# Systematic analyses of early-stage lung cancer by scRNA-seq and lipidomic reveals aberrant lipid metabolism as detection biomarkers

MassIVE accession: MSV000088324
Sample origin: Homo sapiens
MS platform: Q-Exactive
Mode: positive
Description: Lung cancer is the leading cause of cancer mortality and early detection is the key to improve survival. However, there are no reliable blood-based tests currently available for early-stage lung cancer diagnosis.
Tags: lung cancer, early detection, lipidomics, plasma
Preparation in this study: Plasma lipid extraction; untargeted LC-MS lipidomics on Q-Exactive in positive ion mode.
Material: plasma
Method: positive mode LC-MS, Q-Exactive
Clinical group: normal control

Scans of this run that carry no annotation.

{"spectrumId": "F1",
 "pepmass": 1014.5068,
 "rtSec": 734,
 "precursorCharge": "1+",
 "moz": [86.097,125.000,184.074,185.077,1014.518],
 "intensity": [22,15,100,5,13]}

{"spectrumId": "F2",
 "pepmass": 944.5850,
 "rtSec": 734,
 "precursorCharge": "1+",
 "moz": [86.097,125.000,184.074,944.573],
 "intensity": [19,12,100,4]}

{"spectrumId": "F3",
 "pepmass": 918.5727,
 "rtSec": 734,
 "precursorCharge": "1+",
 "moz": [86.097,125.000,184.074,918.577],
 "intensity": [20,12,100,13]}

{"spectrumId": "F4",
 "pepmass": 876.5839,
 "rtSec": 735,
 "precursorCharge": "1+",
 "moz": [86.097,125.000,184.074,876.589],
 "intensity": [17,10,100,7]}

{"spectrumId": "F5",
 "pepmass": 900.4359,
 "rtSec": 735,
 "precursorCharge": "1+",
 "moz": [86.097,125.000,184.074,185.077,900.433],
 "intensity": [19,11,100,5,6]}

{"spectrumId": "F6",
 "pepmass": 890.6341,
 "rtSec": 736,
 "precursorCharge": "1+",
 "moz": [86.097,125.000,184.074,832.588,833.593],
 "intensity": [19,11,100,12,4]}

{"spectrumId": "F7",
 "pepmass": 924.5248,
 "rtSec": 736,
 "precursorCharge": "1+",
 "moz": [86.097,125.000,184.074,185.077,924.527],
 "intensity": [21,13,100,6,10]}

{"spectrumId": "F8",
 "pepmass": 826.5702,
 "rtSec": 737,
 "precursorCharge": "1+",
 "moz": [86.097,125.000,184.074,826.574],
 "intensity": [17,9,100,11]}

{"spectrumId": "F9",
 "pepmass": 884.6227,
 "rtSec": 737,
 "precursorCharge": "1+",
 "moz": [86.097,125.000,184.074,826.574,827.577],
 "intensity": [17,9,100,15,5]}

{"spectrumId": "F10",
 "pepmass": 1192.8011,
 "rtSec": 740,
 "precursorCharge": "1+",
 "moz": [188.084,203.107,259.170,260.173],
 "intensity": [5,21,100,10]}

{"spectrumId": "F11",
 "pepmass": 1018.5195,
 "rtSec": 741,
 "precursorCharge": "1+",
 "moz": [86.097,125.000,184.074,185.078],
 "intensity": [21,15,100,6]}

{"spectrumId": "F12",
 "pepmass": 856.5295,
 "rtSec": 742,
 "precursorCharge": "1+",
 "moz": [86.097,125.000,184.074,185.077],
 "intensity": [20,11,100,5]}
